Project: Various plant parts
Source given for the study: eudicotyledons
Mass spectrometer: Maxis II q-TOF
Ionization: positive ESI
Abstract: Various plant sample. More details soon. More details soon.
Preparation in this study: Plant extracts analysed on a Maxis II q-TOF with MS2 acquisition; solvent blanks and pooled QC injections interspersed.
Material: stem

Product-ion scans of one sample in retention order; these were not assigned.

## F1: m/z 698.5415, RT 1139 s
(551.3892, 5)
(496.3318, 2)
(495.3262, 8)
(440.2697, 4)
(439.2666, 16)
(425.3742, 3)
(407.3637, 2)
(384.2062, 3)
(383.2036, 12)
(328.1452, 5)
(327.1411, 26)
(310.1333, 3)
(309.1305, 16)
(272.0816, 3)
(271.0793, 23)
(254.0720, 14)
(253.0692, 100)
(235.0580, 5)
(209.0795, 10)
(207.0633, 4)
(191.0684, 3)
(181.0832, 3)
(181.0483, 18)
(163.0739, 5)

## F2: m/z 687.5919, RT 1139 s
(410.3841, 18)
(409.3795, 62)
(408.3665, 7)
(407.3630, 22)
(271.2390, 9)
(245.2240, 6)
(231.2104, 6)
(219.2096, 19)
(217.1927, 28)
(205.1928, 23)
(203.1769, 20)
(192.1819, 16)
(191.1778, 100)
(189.1616, 28)
(187.1462, 6)
(177.1630, 8)
(163.1466, 11)
(161.1336, 7)
(149.1312, 21)
(147.1169, 8)
(137.1302, 9)
(135.1159, 14)
(133.0989, 6)
(123.1161, 12)
(121.1005, 9)
(109.1015, 12)
(107.0840, 7)
(95.0856, 10)

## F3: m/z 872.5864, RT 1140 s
(664.4625, 17)
(663.4571, 38)
(645.4470, 3)
(575.4090, 3)
(575.3336, 4)
(558.4017, 4)
(557.3939, 10)
(410.2345, 3)
(409.2318, 10)
(391.2226, 4)
(385.2229, 3)
(384.2225, 26)
(383.2189, 100)
(366.2100, 3)
(365.2079, 18)
(314.1832, 5)
(313.1768, 30)
(297.1451, 4)
(296.1706, 17)
(295.1669, 84)
(280.1747, 11)
(279.1719, 59)
(278.1599, 5)
(277.1563, 27)
(267.1718, 8)
(237.1246, 6)
(225.1254, 4)
(97.0641, 6)

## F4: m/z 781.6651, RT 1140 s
(781.6707, 32)
(746.5701, 19)
(745.5721, 33)
(652.4763, 15)
(611.4715, 27)
(610.4759, 33)
(610.4660, 40)
(610.4448, 34)
(603.4835, 18)
(602.4859, 57)
(601.4722, 44)
(595.4151, 45)
(465.2670, 21)
(434.3382, 18)
(434.2982, 32)
(433.2963, 51)
(409.3889, 57)
(409.2084, 21)
(368.2044, 29)
(353.1629, 23)
(353.1358, 17)
(313.1807, 43)
(297.0890, 33)
(279.0874, 20)
(184.0722, 100)
(133.0623, 20)
(102.0903, 57)
(88.0773, 37)

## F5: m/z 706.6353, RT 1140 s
(411.3852, 4)
(410.3818, 32)
(409.3798, 100)
(271.2379, 3)
(259.2401, 3)
(231.2073, 4)
(219.2074, 9)
(218.1957, 4)
(217.1934, 32)
(206.1984, 4)
(205.1936, 33)
(204.1817, 3)
(203.1774, 17)
(192.1821, 9)
(191.1782, 49)
(189.1616, 12)
(177.1608, 5)
(175.1443, 3)
(163.1479, 11)
(161.1321, 3)
(149.1316, 20)
(137.1313, 7)
(135.1147, 7)
(123.1152, 6)
(121.0997, 3)
(109.1005, 13)
(107.0836, 4)
(95.0850, 6)

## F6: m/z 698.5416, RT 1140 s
(551.3873, 5)
(495.3286, 8)
(440.2723, 5)
(439.2655, 19)
(426.3775, 5)
(425.3747, 15)
(407.3634, 11)
(383.2029, 13)
(328.1465, 6)
(327.1401, 31)
(310.1327, 4)
(309.1306, 23)
(271.0791, 23)
(254.0734, 14)
(253.0687, 100)
(235.0578, 5)
(217.1916, 5)
(209.0789, 11)
(203.1774, 6)
(191.1770, 8)
(189.1620, 5)
(181.0476, 16)
(177.1627, 7)
(163.0720, 5)
(149.1319, 5)
(135.1166, 7)
(121.1004, 4)
(109.1011, 5)

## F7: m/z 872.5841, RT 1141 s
(759.5162, 4)
(665.4659, 3)
(664.4625, 18)
(663.4563, 44)
(645.4500, 3)
(575.4086, 3)
(575.3362, 4)
(558.3950, 5)
(557.3972, 12)
(539.3867, 3)
(409.2335, 13)
(391.2202, 3)
(384.2227, 26)
(383.2190, 100)
(366.2114, 4)
(365.2083, 15)
(314.1809, 5)
(313.1768, 28)
(297.1466, 4)
(296.1696, 15)
(295.1674, 76)
(280.1751, 11)
(279.1718, 51)
(278.1588, 4)
(277.1564, 23)
(267.1717, 9)
(237.1251, 6)
(97.0646, 8)

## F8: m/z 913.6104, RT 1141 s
(898.7466, 18)
(736.6912, 30)
(724.5196, 18)
(677.4742, 16)
(593.3544, 24)
(490.4409, 16)
(489.4720, 13)
(481.2549, 24)
(471.4767, 19)
(471.4064, 15)
(409.3763, 100)
(369.1186, 35)
(351.1125, 37)
(325.3513, 15)
(313.1796, 16)
(308.2696, 19)
(305.1050, 14)
(295.1581, 31)
(286.1847, 14)
(285.1921, 15)
(263.1601, 15)
(247.2389, 14)
(229.1210, 16)
(203.1787, 20)
(200.9089, 13)
(189.0613, 18)
(175.1124, 34)
(151.1143, 14)

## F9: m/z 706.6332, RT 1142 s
(411.3897, 3)
(410.3845, 32)
(409.4396, 3)
(409.3793, 100)
(299.2696, 3)
(219.2085, 13)
(218.1973, 5)
(217.1927, 33)
(206.1946, 4)
(205.1932, 24)
(204.1819, 3)
(203.1778, 18)
(192.1810, 6)
(191.1780, 44)
(189.1633, 12)
(177.1607, 4)
(175.1454, 3)
(163.1462, 13)
(161.1314, 4)
(150.1351, 4)
(149.1318, 22)
(147.1157, 3)
(137.1305, 6)
(135.1161, 8)
(123.1159, 7)
(121.1001, 3)
(109.1008, 15)
(95.0851, 7)

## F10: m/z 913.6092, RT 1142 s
(835.5990, 13)
(805.5770, 14)
(750.6965, 32)
(736.6908, 51)
(664.4553, 13)
(593.3738, 40)
(489.4312, 50)
(481.2502, 15)
(410.3798, 38)
(410.3716, 32)
(409.3757, 100)
(383.2289, 22)
(369.1129, 29)
(351.1056, 47)
(346.2332, 14)
(333.0960, 23)
(329.2443, 15)
(295.1767, 18)
(277.2131, 16)
(233.1877, 13)
(232.0621, 20)
(231.1159, 14)
(205.1887, 21)
(189.1729, 24)
(175.1103, 37)
(161.1340, 20)
(123.1162, 13)
(88.0804, 30)

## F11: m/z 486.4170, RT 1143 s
(411.3809, 4)
(410.3822, 30)
(409.3785, 100)
(299.2706, 4)
(219.2120, 4)
(217.1930, 8)
(206.1981, 4)
(205.1928, 22)
(204.1879, 3)
(203.1780, 14)
(192.1778, 6)
(191.1783, 50)
(189.1610, 2)
(179.1762, 4)
(177.1663, 3)
(163.1463, 6)
(149.1326, 11)
(137.1347, 3)
(135.1160, 3)
(123.1154, 6)
(121.1005, 5)
(111.1191, 4)
(109.1007, 10)
(95.0864, 3)
(83.0854, 2)
(81.0707, 2)

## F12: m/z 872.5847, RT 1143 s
(665.4642, 3)
(664.4598, 21)
(663.4583, 43)
(575.3342, 5)
(558.3978, 4)
(557.3958, 10)
(539.3871, 4)
(410.2348, 3)
(409.2351, 10)
(384.2217, 25)
(383.2188, 100)
(366.2109, 3)
(365.2081, 17)
(314.1803, 5)
(313.1776, 28)
(297.1728, 4)
(297.1483, 4)
(296.1705, 14)
(295.1675, 77)
(280.1751, 7)
(279.2255, 4)
(279.1720, 51)
(278.1584, 4)
(277.1554, 21)
(267.1728, 10)
(237.1259, 6)
(225.1245, 4)
(97.0642, 8)

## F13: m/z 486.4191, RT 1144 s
(411.3900, 6)
(410.3828, 32)
(409.4445, 3)
(409.3801, 100)
(327.3008, 3)
(299.2730, 5)
(271.2411, 3)
(245.2243, 3)
(231.2105, 5)
(218.1977, 3)
(217.1952, 13)
(205.1934, 26)
(203.1782, 21)
(192.1772, 4)
(191.1780, 33)
(187.1456, 3)
(177.1628, 6)
(175.1522, 3)
(163.1488, 6)
(161.1295, 3)
(149.1324, 9)
(137.1302, 3)
(135.1169, 4)
(123.1165, 8)
(121.1001, 6)
(109.1012, 11)
(107.0847, 4)
(95.0888, 5)

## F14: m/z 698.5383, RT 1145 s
(551.3931, 6)
(495.3290, 6)
(440.2685, 8)
(439.2667, 29)
(426.3784, 9)
(425.3754, 27)
(407.3632, 19)
(383.2010, 7)
(327.1401, 31)
(310.1350, 6)
(309.1301, 32)
(271.0795, 9)
(254.0718, 14)
(253.0688, 100)
(235.0580, 11)
(217.1928, 8)
(207.0629, 5)
(203.1784, 11)
(191.1776, 12)
(177.1613, 9)
(163.1451, 6)
(163.0735, 5)
(149.1316, 8)
(135.1175, 11)
(123.1153, 5)
(121.1005, 6)
(113.1323, 5)
(109.1008, 8)

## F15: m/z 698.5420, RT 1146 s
(495.3278, 6)
(440.2689, 8)
(439.2665, 31)
(426.3782, 7)
(425.3748, 25)
(407.3633, 13)
(383.2025, 7)
(328.1477, 4)
(327.1405, 33)
(310.1337, 5)
(309.1312, 29)
(271.0796, 10)
(254.0721, 11)
(253.0695, 100)
(235.0590, 12)
(217.1928, 7)
(209.0791, 5)
(207.0621, 6)
(203.1776, 10)
(191.1771, 10)
(189.1619, 5)
(177.1622, 10)
(163.1469, 5)
(163.0749, 5)
(149.1314, 5)
(135.1157, 8)
(121.1004, 5)
(109.1006, 6)

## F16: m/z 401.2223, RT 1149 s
(384.2263, 8)
(383.2213, 25)
(365.2126, 12)
(315.1848, 8)
(314.1814, 26)
(313.1792, 100)
(296.1702, 15)
(295.1687, 74)
(277.1571, 15)
(267.1763, 8)
(253.1170, 4)
(249.1674, 3)
(244.1231, 4)
(227.1362, 5)
(225.1279, 6)
(219.1308, 3)
(213.1253, 4)
(212.1163, 5)
(211.1261, 4)
(211.1120, 4)
(199.1119, 7)
(189.0874, 12)
(187.1098, 5)
(171.0789, 4)
(163.1061, 5)
(161.0932, 8)
(109.1019, 4)
(81.0736, 3)

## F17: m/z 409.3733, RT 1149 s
(407.3621, 10)
(299.2711, 8)
(271.2389, 14)
(257.2211, 9)
(231.2084, 7)
(219.2100, 22)
(218.1977, 7)
(217.1946, 48)
(206.1979, 11)
(205.1945, 40)
(204.1835, 9)
(203.1781, 33)
(192.1855, 13)
(191.1787, 100)
(189.1615, 15)
(177.1639, 12)
(163.1477, 42)
(150.1358, 7)
(149.1311, 46)
(147.1154, 11)
(137.1301, 20)
(135.1161, 23)
(123.1167, 18)
(121.1013, 15)
(109.1008, 37)
(107.0851, 13)
(95.0868, 25)
(81.0716, 9)

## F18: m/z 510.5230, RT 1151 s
(508.5504, 9)
(495.3750, 4)
(493.4352, 7)
(492.4176, 9)
(491.4150, 55)
(490.4291, 4)
(475.5051, 3)
(475.3498, 5)
(453.4788, 27)
(452.4788, 100)
(432.2525, 6)
(431.2484, 4)
(391.3930, 9)
(381.3250, 5)
(309.1089, 4)
(297.1718, 4)
(292.0944, 3)
(254.2381, 3)
(243.2394, 4)
(241.1573, 3)
(231.7881, 4)
(219.2069, 4)
(141.1576, 3)
(122.1030, 3)
(119.0866, 8)
(97.1012, 4)
(71.0860, 4)
(71.0391, 4)

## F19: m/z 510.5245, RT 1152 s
(508.5676, 6)
(495.3915, 4)
(494.5447, 7)
(492.4139, 21)
(491.4139, 45)
(477.4751, 3)
(475.4796, 8)
(457.4786, 16)
(454.2086, 3)
(453.4789, 15)
(452.4765, 100)
(451.1953, 3)
(444.3320, 3)
(421.3060, 3)
(283.1821, 6)
(282.2009, 3)
(220.0816, 3)
(206.1334, 3)
(191.0036, 3)
(183.1111, 3)
(178.8164, 4)
(165.1606, 3)
(159.0785, 3)
(154.1701, 3)
(153.1253, 3)
(113.0260, 4)
(112.1359, 3)
(81.0734, 6)

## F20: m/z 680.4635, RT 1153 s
(665.4590, 9)
(664.4542, 48)
(663.4517, 100)
(609.3958, 2)
(608.3912, 14)
(607.3886, 31)
(552.3309, 3)
(551.3253, 10)
(495.2638, 4)
(410.3823, 2)
(409.3818, 5)
(191.1773, 4)

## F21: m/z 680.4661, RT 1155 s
(665.4594, 8)
(664.4557, 36)
(663.4539, 100)
(608.3929, 11)
(607.3893, 25)
(552.3301, 3)
(551.3276, 8)
(495.2646, 3)

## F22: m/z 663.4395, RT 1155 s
(645.6000, 4)
(644.5923, 8)
(643.5768, 3)
(609.3909, 7)
(608.3883, 31)
(607.3889, 100)
(553.3275, 3)
(552.3298, 17)
(551.3259, 55)
(496.2655, 5)
(495.2651, 19)
(439.1948, 3)
(424.4042, 4)
(423.3976, 15)
(409.3764, 3)
(271.2375, 3)
(205.1942, 4)
(203.1779, 8)
(191.1774, 8)
(177.1640, 3)
(171.0123, 3)
(163.1446, 4)
(149.1323, 3)
(135.1163, 4)
(123.1133, 4)
(109.1016, 5)
(88.0750, 5)
(81.0704, 2)

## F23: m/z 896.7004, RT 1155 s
(896.7117, 6)
(736.6683, 9)
(735.6683, 54)
(734.6640, 100)
(717.6528, 8)
(716.6530, 16)
(278.2432, 3)
(261.2192, 3)

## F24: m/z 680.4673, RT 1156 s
(665.4587, 10)
(664.4573, 60)
(663.4548, 100)
(609.3962, 2)
(608.3934, 11)
(607.3903, 27)
(552.3290, 2)
(551.3268, 7)

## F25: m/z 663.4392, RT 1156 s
(644.5847, 3)
(609.3973, 8)
(608.3906, 41)
(607.4760, 4)
(607.3889, 100)
(553.3476, 2)
(552.3297, 21)
(551.3271, 58)
(496.2668, 5)
(495.2642, 22)
(439.1965, 2)
(423.3967, 4)
(203.1748, 3)
(191.1820, 3)

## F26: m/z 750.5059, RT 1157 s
(665.4422, 3)
(664.4543, 13)
(663.4539, 33)
(607.3905, 6)
(409.3837, 3)
(89.0788, 7)
(88.0763, 100)

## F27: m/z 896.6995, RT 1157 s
(736.6657, 9)
(735.6660, 39)
(734.7715, 2)
(734.6642, 100)
(717.6532, 6)
(716.6583, 12)
(278.2444, 3)
(261.2193, 3)
(231.1366, 3)
(231.1236, 2)

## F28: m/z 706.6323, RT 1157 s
(663.4485, 7)
(410.3857, 29)
(409.3810, 100)
(299.2765, 3)
(271.2417, 3)
(219.2088, 11)
(218.1968, 3)
(217.1944, 21)
(205.1954, 20)
(204.1811, 4)
(203.1772, 19)
(192.1825, 4)
(191.1781, 36)
(190.1674, 3)
(189.1633, 16)
(177.1627, 4)
(175.1463, 4)
(163.1454, 13)
(161.1346, 3)
(150.1347, 3)
(149.1324, 16)
(137.1309, 8)
(135.1174, 5)
(123.1158, 7)
(121.1000, 3)
(109.1005, 11)
(107.0856, 3)
(95.0850, 5)

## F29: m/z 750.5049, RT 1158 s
(665.4524, 3)
(664.4554, 15)
(663.4508, 34)
(607.3795, 6)
(409.3771, 3)
(203.1786, 3)
(89.0791, 4)
(88.0764, 100)

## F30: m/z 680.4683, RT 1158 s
(665.4576, 8)
(664.4568, 51)
(663.4542, 100)
(609.3958, 3)
(608.3923, 12)
(607.3900, 29)
(552.3300, 3)
(551.3262, 10)
(495.2643, 3)

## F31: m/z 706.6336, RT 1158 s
(689.6192, 3)
(663.4458, 6)
(411.3836, 4)
(410.3840, 29)
(409.3811, 100)
(271.2385, 3)
(261.2568, 3)
(257.2223, 3)
(247.2397, 3)
(219.2085, 11)
(218.1985, 3)
(217.1935, 19)
(205.1933, 20)
(204.1826, 4)
(203.1773, 20)
(192.1822, 3)
(191.1780, 27)
(189.1625, 17)
(177.1617, 3)
(163.1465, 11)
(161.1326, 3)
(149.1318, 16)
(137.1305, 8)
(135.1158, 7)
(123.1165, 7)
(121.1024, 3)
(109.1004, 9)
(95.0859, 7)

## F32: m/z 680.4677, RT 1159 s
(665.4588, 8)
(664.4560, 45)
(663.4542, 100)
(609.3943, 2)
(608.3925, 11)
(607.3895, 26)
(552.3296, 3)
(551.3267, 9)
(495.2646, 3)

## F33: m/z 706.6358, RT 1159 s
(689.6193, 3)
(663.4527, 3)
(411.3890, 4)
(410.3831, 30)
(409.3807, 100)
(299.2730, 3)
(271.2384, 3)
(231.2100, 3)
(219.2096, 9)
(218.1960, 3)
(217.1949, 21)
(205.1946, 18)
(203.1777, 21)
(192.1807, 3)
(191.1784, 27)
(189.1622, 15)
(177.1626, 3)
(164.1492, 3)
(163.1473, 14)
(161.1328, 3)
(149.1325, 15)
(147.1170, 4)
(137.1317, 6)
(135.1162, 5)
(123.1165, 6)
(121.0999, 3)
(109.1006, 9)
(95.0855, 5)

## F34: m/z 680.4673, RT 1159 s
(665.4600, 7)
(664.4556, 36)
(663.4535, 100)
(608.3925, 10)
(607.3898, 24)
(552.3312, 2)
(551.3260, 7)
(495.2651, 3)

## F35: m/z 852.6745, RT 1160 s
(852.6824, 2)
(836.6890, 15)
(835.6820, 57)
(834.6804, 100)
(691.6406, 6)
(690.6374, 11)
(674.6364, 9)
(673.6301, 45)
(672.6281, 100)
(656.6290, 4)
(655.6179, 12)
(654.6132, 26)
(642.6245, 3)
(410.4031, 2)
(351.1030, 4)
(313.1761, 4)
(280.2635, 4)
(263.2530, 5)
(262.2517, 33)
(250.2516, 3)
(245.2258, 3)
(233.2252, 2)

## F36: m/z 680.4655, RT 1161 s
(665.4562, 10)
(664.4549, 49)
(663.4531, 100)
(608.3925, 11)
(607.3888, 27)
(552.3306, 3)
(551.3249, 6)
(410.3833, 2)
(409.3801, 9)
(217.1952, 2)
(191.1793, 3)
(109.0999, 2)

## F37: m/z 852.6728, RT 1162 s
(836.6842, 15)
(835.6833, 58)
(834.6793, 100)
(691.6390, 5)
(690.6389, 11)
(674.6345, 8)
(673.6287, 43)
(672.7385, 2)
(672.6265, 87)
(656.6277, 5)
(655.6182, 11)
(654.6175, 26)
(642.6182, 3)
(410.3937, 2)
(351.1069, 6)
(313.1764, 3)
(280.2641, 4)
(263.2554, 6)
(262.2520, 32)
(250.2527, 3)
(245.2269, 3)
(233.2256, 2)

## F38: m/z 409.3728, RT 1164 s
(407.3600, 11)
(271.2430, 12)
(257.2274, 9)
(245.2207, 8)
(231.2081, 16)
(219.2095, 24)
(218.2007, 11)
(217.1938, 59)
(205.1936, 60)
(204.1803, 10)
(203.1779, 40)
(192.1828, 21)
(191.1796, 100)
(189.1633, 23)
(187.1499, 9)
(177.1617, 14)
(175.1502, 8)
(163.1481, 33)
(161.1304, 12)
(149.1319, 58)
(137.1326, 23)
(135.1167, 27)
(123.1159, 15)
(121.1019, 15)
(109.1011, 49)
(107.0887, 11)
(95.0856, 27)
(81.0699, 9)

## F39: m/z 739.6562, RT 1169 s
(425.3732, 15)
(423.3885, 10)
(421.2536, 6)
(411.3933, 11)
(410.3863, 48)
(409.3840, 100)
(407.3657, 8)
(325.2990, 6)
(261.2514, 6)
(259.2451, 13)
(257.2290, 6)
(233.1855, 6)
(232.2121, 7)
(231.2087, 12)
(217.1906, 6)
(215.1803, 6)
(205.1944, 15)
(203.1768, 8)
(191.1792, 43)
(189.1648, 11)
(177.1608, 16)
(173.1514, 7)
(163.1524, 11)
(149.1307, 12)
(119.0873, 7)
(109.0997, 14)
(95.0857, 11)
(88.0805, 6)

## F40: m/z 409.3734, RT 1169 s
(407.3689, 8)
(271.2394, 12)
(259.2362, 6)
(257.2244, 8)
(245.2302, 7)
(243.2095, 8)
(231.2086, 7)
(219.2103, 21)
(217.1942, 36)
(205.1935, 46)
(203.1784, 42)
(192.1835, 11)
(191.1797, 100)
(189.1653, 17)
(177.1638, 14)
(175.1474, 10)
(163.1471, 31)
(161.1315, 10)
(149.1317, 41)
(137.1325, 19)
(135.1169, 32)
(133.1015, 7)
(123.1157, 23)
(121.1010, 22)
(109.1010, 45)
(107.0851, 15)
(95.0855, 27)
(81.0709, 6)

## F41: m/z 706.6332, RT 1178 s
(689.6247, 5)
(411.3859, 4)
(410.3844, 33)
(409.3817, 100)
(299.2744, 4)
(261.2572, 4)
(247.2421, 8)
(219.2102, 9)
(217.1951, 17)
(205.1954, 13)
(204.1820, 7)
(203.1792, 42)
(191.1788, 21)
(190.1672, 3)
(189.1633, 16)
(177.1621, 7)
(175.1474, 4)
(164.1508, 3)
(163.1480, 21)
(161.1318, 5)
(151.1475, 4)
(149.1316, 16)
(137.1318, 10)
(135.1152, 5)
(123.1164, 7)
(109.1012, 9)
(95.0856, 7)
(81.0707, 3)

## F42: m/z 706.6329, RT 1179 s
(689.6209, 6)
(411.3883, 4)
(410.3839, 34)
(409.3810, 100)
(299.2715, 5)
(261.2555, 4)
(247.2396, 8)
(219.2096, 9)
(217.1942, 17)
(205.1933, 12)
(204.1811, 5)
(203.1778, 44)
(191.1779, 23)
(190.1661, 3)
(189.1621, 15)
(177.1623, 7)
(175.1479, 3)
(164.1504, 3)
(163.1470, 23)
(161.1319, 3)
(151.1475, 4)
(149.1314, 15)
(137.1315, 8)
(135.1159, 4)
(123.1163, 7)
(121.1004, 3)
(109.1007, 9)
(95.0855, 8)

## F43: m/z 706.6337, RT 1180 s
(689.6178, 5)
(411.3905, 4)
(410.3828, 32)
(409.3799, 100)
(299.2683, 5)
(273.2574, 3)
(261.2562, 4)
(247.2380, 7)
(219.2090, 7)
(217.1933, 15)
(205.1928, 9)
(204.1809, 6)
(203.1776, 40)
(192.1807, 3)
(191.1776, 20)
(189.1619, 16)
(177.1615, 6)
(175.1454, 4)
(163.1468, 20)
(161.1317, 5)
(151.1467, 4)
(149.1317, 15)
(137.1314, 8)
(135.1151, 6)
(123.1164, 8)
(121.1005, 4)
(109.1002, 9)
(95.0850, 6)

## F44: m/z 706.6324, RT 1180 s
(690.6231, 3)
(689.6147, 5)
(411.3860, 4)
(410.3829, 32)
(409.3798, 100)
(299.2729, 4)
(261.2551, 3)
(247.2391, 7)
(219.2078, 9)
(217.1935, 14)
(205.1930, 10)
(204.1825, 6)
(203.1782, 39)
(192.1826, 3)
(191.1781, 22)
(189.1628, 14)
(177.1622, 6)
(175.1452, 3)
(163.1474, 20)
(161.1324, 4)
(151.1466, 4)
(149.1309, 12)
(137.1315, 8)
(135.1163, 4)
(123.1161, 6)
(121.0997, 4)
(109.1005, 9)
(95.0859, 6)

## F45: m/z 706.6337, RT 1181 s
(690.6228, 3)
(689.6141, 5)
(411.3843, 4)
(410.3828, 31)
(409.3805, 100)
(299.2724, 5)
(261.2547, 4)
(247.2402, 8)
(219.2094, 10)
(217.1921, 16)
(205.1926, 12)
(204.1807, 8)
(203.1775, 46)
(192.1812, 3)
(191.1775, 25)
(189.1628, 16)
(177.1623, 7)
(175.1477, 4)
(163.1466, 25)
(161.1313, 5)
(151.1473, 4)
(149.1319, 16)
(137.1320, 10)
(135.1165, 6)
(123.1163, 8)
(121.1003, 4)
(109.1005, 11)
(95.0852, 5)

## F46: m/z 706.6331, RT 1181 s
(689.6171, 5)
(411.3850, 4)
(410.3839, 34)
(409.3802, 100)
(299.2715, 5)
(261.2565, 3)
(247.2398, 8)
(219.2088, 8)
(217.1940, 17)
(205.1938, 12)
(204.1814, 7)
(203.1778, 46)
(192.1814, 3)
(191.1774, 21)
(189.1625, 15)
(177.1636, 7)
(175.1464, 3)
(164.1495, 4)
(163.1469, 23)
(161.1315, 4)
(151.1472, 4)
(149.1313, 14)
(137.1313, 8)
(135.1158, 7)
(123.1163, 8)
(121.1015, 4)
(109.1009, 9)
(95.0851, 6)

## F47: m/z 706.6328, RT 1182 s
(689.6202, 5)
(411.3863, 5)
(410.3828, 36)
(409.3799, 100)
(299.2715, 4)
(259.2386, 4)
(247.2397, 9)
(219.2076, 9)
(217.1922, 18)
(205.1931, 12)
(204.1799, 7)
(203.1777, 46)
(192.1801, 4)
(191.1775, 24)
(189.1619, 19)
(177.1619, 8)
(163.1470, 25)
(161.1311, 5)
(151.1466, 5)
(149.1310, 15)
(147.1158, 3)
(137.1313, 10)
(135.1157, 8)
(123.1154, 9)
(121.1004, 4)
(109.1001, 10)
(95.0849, 7)
(81.0708, 4)

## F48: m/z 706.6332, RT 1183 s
(689.6181, 5)
(411.3853, 4)
(410.3830, 32)
(409.3804, 100)
(299.2727, 5)
(261.2552, 5)
(247.2382, 8)
(219.2090, 9)
(217.1928, 17)
(205.1935, 11)
(204.1821, 5)
(203.1776, 42)
(192.1806, 3)
(191.1777, 22)
(189.1621, 15)
(177.1620, 5)
(175.1473, 3)
(164.1507, 3)
(163.1461, 22)
(161.1311, 6)
(151.1473, 5)
(149.1315, 14)
(137.1320, 7)
(135.1160, 6)
(123.1161, 7)
(121.1014, 5)
(109.1016, 10)
(95.0854, 6)

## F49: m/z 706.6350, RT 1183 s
(689.6213, 5)
(411.3861, 4)
(410.3828, 32)
(409.3805, 100)
(299.2711, 4)
(261.2580, 3)
(257.2239, 3)
(247.2398, 9)
(219.2096, 9)
(217.1935, 16)
(205.1934, 11)
(204.1806, 5)
(203.1781, 43)
(192.1805, 4)
(191.1778, 22)
(189.1621, 15)
(177.1626, 7)
(175.1475, 3)
(163.1475, 24)
(161.1303, 5)
(151.1470, 4)
(149.1312, 13)
(137.1310, 8)
(135.1156, 6)
(123.1162, 7)
(121.1003, 3)
(109.1010, 10)
(95.0856, 8)

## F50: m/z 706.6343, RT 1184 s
(689.6176, 6)
(411.3882, 5)
(410.3831, 34)
(409.3809, 100)
(299.2708, 4)
(261.2558, 4)
(259.2422, 3)
(247.2390, 7)
(219.2086, 8)
(217.1939, 17)
(205.1944, 13)
(204.1811, 7)
(203.1781, 44)
(191.1775, 22)
(189.1619, 17)
(177.1634, 7)
(164.1497, 3)
(163.1468, 22)
(161.1308, 6)
(151.1458, 4)
(149.1314, 15)
(147.1157, 3)
(137.1318, 10)
(135.1161, 5)
(123.1160, 8)
(121.1001, 5)
(109.1007, 10)
(95.0857, 7)

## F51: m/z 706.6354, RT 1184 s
(689.6224, 6)
(411.3899, 4)
(410.3847, 32)
(409.3810, 100)
(299.2708, 6)
(261.2563, 4)
(259.2422, 3)
(247.2397, 9)
(219.2090, 8)
(217.1936, 16)
(205.1933, 11)
(204.1799, 6)
(203.1783, 45)
(191.1782, 21)
(189.1624, 15)
(177.1618, 5)
(175.1468, 4)
(163.1465, 21)
(161.1323, 6)
(151.1466, 5)
(149.1317, 14)
(137.1313, 8)
(135.1161, 6)
(123.1154, 7)
(121.1001, 4)
(109.1004, 9)
(95.0857, 8)
(81.0709, 4)
